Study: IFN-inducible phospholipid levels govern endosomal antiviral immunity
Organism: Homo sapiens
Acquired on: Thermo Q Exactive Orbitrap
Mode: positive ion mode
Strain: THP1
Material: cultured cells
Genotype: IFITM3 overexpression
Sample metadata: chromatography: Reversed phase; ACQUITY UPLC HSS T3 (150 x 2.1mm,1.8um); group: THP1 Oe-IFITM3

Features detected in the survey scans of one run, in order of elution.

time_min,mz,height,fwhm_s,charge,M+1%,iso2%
0.83,616.045,3.9e4,3,-,-,-
0.83,401.061,3.5e4,5,-,-,-
0.83,353.039,3.5e4,5,-,-,-
0.83,310.009,3.4e4,4,-,-,-
0.83,606.084,3.3e4,3,-,-,-
0.83,778.098,3.2e4,3,-,-,-
0.83,395.087,2.9e4,4,-,-,-
0.83,673.070,2.6e4,5,-,-,-
0.83,623.980,2.2e4,3,-,-,-
0.83,423.117,1.8e4,4,-,-,-
0.83,150.112,1.1e4,3,-,-,-
0.84,484.116,6.9e4,8,-,-,-
0.84,465.066,3.6e4,5,-,-,-
0.84,728.894,2.7e4,3,-,-,-
0.84,234.025,2.6e4,4,-,-,-
0.84,572.067,2.6e4,5,-,-,-
0.84,238.038,2.5e4,3,-,-,-
0.84,194.032,2.4e4,4,-,-,-
0.84,538.083,2.3e4,3,-,-,-
0.84,786.164,2.0e4,4,-,-,-
0.84,334.124,1.7e4,4,-,-,-
0.84,212.054,1.7e4,3,-,-,-
0.86,289.980,2.3e5,5,-,-,-
0.86,249.071,6.7e4,7,-,-,-
0.87,519.126,1.9e5,5,-,-,-
0.87,755.141,1.6e5,5,-,-,-
0.87,564.920,1.4e5,7,1,47,-
0.87,331.007,1.3e5,5,-,-,-
0.87,563.922,1.2e5,8,-,-,-
0.87,751.087,1.1e5,5,1,36,46
0.87,290.978,8.8e4,3,-,-,-
0.87,291.975,8.4e4,6,-,-,-
0.87,333.002,5.4e4,5,-,-,-
0.87,346.041,5.0e4,3,-,-,-
0.87,213.040,3.1e4,4,-,-,-
0.89,615.175,2.4e5,5,1,21,-
0.89,237.955,1.7e5,8,-,-,-
0.89,714.114,1.6e5,3,-,-,-
0.89,502.002,1.3e5,6,-,-,-
0.89,474.991,1.3e5,7,-,-,-
0.89,291.130,1.1e5,6,-,-,-
0.89,395.025,1.0e5,6,-,-,-
0.89,389.952,1.0e5,5,-,-,-
0.89,464.081,9.5e4,5,-,-,-
0.89,333.058,9.2e4,5,-,-,-
0.89,523.998,7.8e4,6,-,-,-
0.89,632.028,7.3e4,3,-,-,-
0.89,815.085,7.2e4,3,-,-,-
0.89,238.015,7.2e4,5,-,-,-
0.89,303.047,6.8e4,6,-,-,-
0.89,775.098,6.6e4,3,-,-,-
0.89,712.091,6.4e4,3,-,-,-
0.89,396.006,6.4e4,3,-,-,-
0.89,227.066,5.8e4,6,-,-,-
0.89,664.116,5.5e4,5,-,-,-
0.89,260.053,5.3e4,3,-,-,-
0.89,262.103,4.9e4,4,-,-,-
0.89,388.955,4.3e4,3,-,-,-
0.89,231.026,4.2e4,3,-,-,-
0.89,472.096,3.1e5,5,1,18,-
0.89,387.957,3.0e5,5,-,-,-
0.89,335.931,2.7e5,5,-,-,-
0.89,261.037,2.5e5,6,-,-,-
0.89,552.061,2.3e5,5,-,-,-
0.89,483.991,1.8e5,6,-,-,-
0.89,502.986,1.8e5,5,-,-,-
0.89,655.153,1.8e5,5,-,-,-
0.89,138.055,1.7e5,10,-,-,-
0.89,448.035,1.7e5,3,-,-,-
0.89,706.065,1.6e5,3,-,-,-
0.89,131.024,1.4e5,5,-,-,-
0.89,735.119,1.4e5,5,1,36,-
0.89,349.116,1.4e5,5,-,-,-
0.89,315.059,1.4e5,5,-,-,-
0.89,300.088,1.4e5,5,-,-,-
0.89,294.905,1.3e5,5,-,-,-
0.89,243.026,1.1e5,5,-,-,-
0.89,408.090,1.1e5,5,-,-,-
0.89,400.931,9.5e4,3,-,-,-
0.89,671.148,9.5e4,5,-,-,-
0.89,295.113,9.2e4,5,-,-,-
0.89,218.984,9.0e4,5,-,-,-
0.89,461.987,8.8e4,5,-,-,-
0.89,695.132,8.7e4,4,-,-,-
0.89,665.038,8.7e4,5,-,-,-
0.89,631.142,8.7e4,5,-,-,-
0.89,205.082,8.6e4,5,-,-,-
0.89,376.134,8.4e4,5,-,-,-
0.89,655.055,8.4e4,3,-,-,-
0.89,274.068,8.2e4,3,-,-,-
0.89,640.044,8.1e4,7,-,-,-
0.89,346.930,7.7e4,5,-,-,-
0.89,262.129,7.7e4,5,-,-,-
0.89,342.070,7.6e4,5,-,-,-
0.89,380.111,7.5e4,5,-,-,-
0.89,462.985,7.0e4,5,-,-,-
0.89,339.070,6.4e4,5,-,-,-
0.89,354.962,6.4e4,3,-,-,-
0.89,632.125,6.2e4,3,-,-,-
0.89,284.053,6.1e4,5,-,-,-
0.89,366.144,6.0e4,5,-,-,-
0.89,225.016,5.6e4,3,-,-,-
0.89,656.135,4.9e4,3,-,-,-
0.89,768.121,4.9e4,8,-,-,-
0.89,191.066,4.9e4,3,-,-,-
0.89,559.106,4.4e4,3,-,-,-
0.89,711.129,4.2e4,5,-,-,-
0.89,352.116,4.1e4,3,-,-,-
0.89,302.955,4.0e4,3,-,-,-
0.91,290.080,3.0e5,5,1,15,-
0.91,346.124,3.0e5,5,-,-,-
0.91,470.143,2.8e5,5,1,22,-
0.91,137.046,2.7e5,5,-,-,-
0.91,406.123,2.5e5,3,-,-,-
0.91,392.882,2.3e5,5,-,-,-
0.91,389.131,2.2e5,5,-,-,-
0.91,274.092,2.1e5,5,-,-,-
0.91,251.069,2.0e5,5,-,-,-
0.91,245.059,2.0e5,5,-,-,-
0.91,310.113,1.9e5,5,-,-,-
0.91,250.038,1.8e5,3,-,-,-
0.91,245.113,1.8e5,5,-,-,-
0.91,344.091,1.7e5,5,-,-,-
0.91,292.102,1.5e5,5,-,-,-
0.91,231.097,1.4e5,5,-,-,-
0.91,173.021,1.4e5,5,-,-,-
0.91,338.075,1.3e5,3,-,-,-
0.91,394.111,1.2e5,4,-,-,-
0.91,373.910,1.1e5,5,-,-,-
0.91,412.113,1.1e5,4,-,-,-
0.91,142.032,1.0e5,5,-,-,-
0.91,423.019,9.6e4,3,-,-,-
0.91,209.102,9.2e4,3,-,-,-
0.91,190.071,8.7e4,5,-,-,-
0.91,168.065,8.3e4,4,-,-,-
0.91,391.883,8.2e4,3,-,-,-
0.91,414.884,7.9e4,3,-,-,-
0.91,236.113,7.6e4,3,-,-,-
0.91,191.091,7.6e4,5,-,-,-
0.91,215.048,7.5e4,5,-,-,-
0.91,412.138,7.3e4,3,-,-,-
0.91,301.957,6.9e4,5,-,-,-
0.91,293.907,6.6e4,5,-,-,-
0.91,496.107,6.5e4,3,-,-,-
0.91,406.067,6.3e4,3,-,-,-
0.91,164.431,6.2e4,4,-,-,-
0.91,212.066,6.1e4,3,-,-,-
0.91,399.934,5.2e4,3,-,-,-
0.91,356.075,4.7e4,5,-,-,-
0.91,314.180,4.6e4,3,-,-,-
0.91,235.055,4.5e4,3,-,-,-
0.92,140.011,2.4e5,5,-,-,-
0.92,316.113,2.2e5,5,-,-,-
0.92,353.116,2.2e5,3,-,-,-
0.92,392.914,2.2e5,3,-,-,-
0.92,294.937,2.2e5,3,-,-,-
0.92,219.097,2.0e5,3,-,-,-
0.92,171.005,1.7e5,5,-,-,-
0.92,189.087,1.6e5,3,-,-,-
0.92,213.016,1.5e5,5,-,-,-
0.92,430.861,1.5e5,3,-,-,-
0.92,158.045,1.5e5,3,-,-,-
0.92,311.964,1.2e5,3,-,-,-
0.92,284.080,1.2e5,3,-,-,-
0.92,246.037,1.1e5,3,-,-,-
0.92,131.034,1.1e5,5,-,-,-
0.92,172.060,9.5e4,3,-,-,-
0.92,178.071,8.9e4,3,-,-,-
0.92,273.037,8.7e4,6,-,-,-
0.92,259.092,7.7e4,3,-,-,-
0.92,341.004,7.5e4,5,-,-,-
0.92,448.834,6.6e4,3,-,-,-
0.92,146.980,6.3e4,3,-,-,-
0.92,264.053,6.1e4,3,-,-,-
0.92,392.942,5.7e4,3,-,-,-
0.92,335.991,5.2e4,5,-,-,-
0.92,188.091,4.7e4,3,-,-,-
0.92,187.000,4.7e4,6,-,-,-
0.92,316.961,4.3e4,4,-,-,-
0.94,144.982,1.9e5,3,-,-,-
0.94,287.941,1.7e5,3,-,-,-
0.94,194.117,1.2e5,10,-,-,-
0.94,289.936,9.6e4,3,-,-,-
0.94,266.966,9.0e4,3,-,-,-
0.94,328.968,8.8e4,3,-,-,-
0.94,225.941,8.2e4,3,-,-,-
0.94,202.071,8.0e4,3,-,-,-
0.94,236.957,6.9e4,5,-,-,-
0.94,483.894,6.7e4,3,-,-,-
1.04,488.046,2.9e5,6,-,-,-
1.04,440.907,3.0e5,6,-,-,-
1.09,586.080,3.1e5,6,-,-,-
1.09,589.963,2.4e5,3,-,-,-
1.11,664.914,3.2e5,5,-,-,-
1.11,567.990,2.9e5,3,-,-,-
1.11,554.942,2.9e5,4,-,-,-
1.11,828.921,2.5e5,3,-,-,-
1.11,718.946,2.5e5,3,-,-,-
1.11,504.077,2.5e5,5,-,-,-
1.12,336.902,3.2e5,5,-,-,-
